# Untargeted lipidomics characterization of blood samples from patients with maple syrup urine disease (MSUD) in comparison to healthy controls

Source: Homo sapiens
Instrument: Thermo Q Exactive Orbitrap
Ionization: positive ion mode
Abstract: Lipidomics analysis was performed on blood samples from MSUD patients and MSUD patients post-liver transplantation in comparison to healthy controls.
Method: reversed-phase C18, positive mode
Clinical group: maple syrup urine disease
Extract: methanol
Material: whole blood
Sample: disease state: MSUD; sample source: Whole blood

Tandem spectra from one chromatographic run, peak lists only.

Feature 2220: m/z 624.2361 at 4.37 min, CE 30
239.0954 / 100%
225.0435 / 62%
88.1129 / 49%
437.2841 / 45%
588.4695 / 41%
299.0639 / 39%
178.8712 / 38%

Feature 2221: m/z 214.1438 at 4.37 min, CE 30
214.1421 / 100%
156.1020 / 81%
168.1383 / 48%
88.0402 / 35%
110.0966 / 27%
185.8798 / 21%
75.9051 / 20%
72.0786 / 17%

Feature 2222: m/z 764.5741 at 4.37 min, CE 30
102.1283 / 100%
233.1003 / 22%
440.2051 / 22%
243.1823 / 22%
111.8864 / 18%
107.0388 / 17%
132.0770 / 17%
54.9853 / 16%

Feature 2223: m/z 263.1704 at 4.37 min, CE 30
161.0660 / 100%
119.0190 / 86%
179.0763 / 61%
137.0297 / 34%
101.0092 / 17%
81.0356 / 14%
94.0092 / 14%
88.8849 / 14%
89.9426 / 13%
78.0544 / 13%
98.9188 / 13%
67.0097 / 13%

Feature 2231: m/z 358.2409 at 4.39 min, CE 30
91.5512 / 100%
91.5571 / 89%
131.0042 / 50%
340.7837 / 47%
93.3216 / 45%
123.4584 / 45%
147.9164 / 44%
103.3084 / 39%
54.2118 / 35%

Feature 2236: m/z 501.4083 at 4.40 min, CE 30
102.1282 / 100%
88.1128 / 85%
261.0847 / 4%

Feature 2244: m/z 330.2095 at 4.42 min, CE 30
91.5536 / 100%
282.0916 / 36%
194.2711 / 36%
134.7190 / 28%
189.1186 / 27%
145.1279 / 26%

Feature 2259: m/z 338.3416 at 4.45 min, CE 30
338.3407 / 100%
101.0603 / 62%
135.1170 / 55%
83.0860 / 55%
69.0706 / 54%
147.1140 / 48%
208.8260 / 46%
126.9857 / 40%
54.9743 / 39%
58.0460 / 37%

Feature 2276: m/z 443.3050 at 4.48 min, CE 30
59.0612 / 100%
124.0645 / 32%
343.8229 / 29%
110.0537 / 27%
67.9543 / 26%
103.8655 / 26%

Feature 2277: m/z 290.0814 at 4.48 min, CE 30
205.9875 / 100%
187.9768 / 17%
169.0851 / 14%
100.0103 / 10%
164.8607 / 9%

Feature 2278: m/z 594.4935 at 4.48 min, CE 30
115.6096 / 100%
69.3972 / 96%
92.7063 / 92%
261.0837 / 87%
92.9765 / 87%
117.3532 / 86%
106.3101 / 83%
69.6468 / 81%
240.4393 / 78%
86.5308 / 75%
60.1453 / 65%

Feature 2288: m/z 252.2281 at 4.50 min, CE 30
91.5532 / 100%
102.1281 / 92%
150.0270 / 68%
225.6320 / 64%
191.4246 / 56%
89.8116 / 47%
149.0238 / 47%
174.6285 / 46%
121.5251 / 46%
50.7093 / 39%
55.2024 / 33%
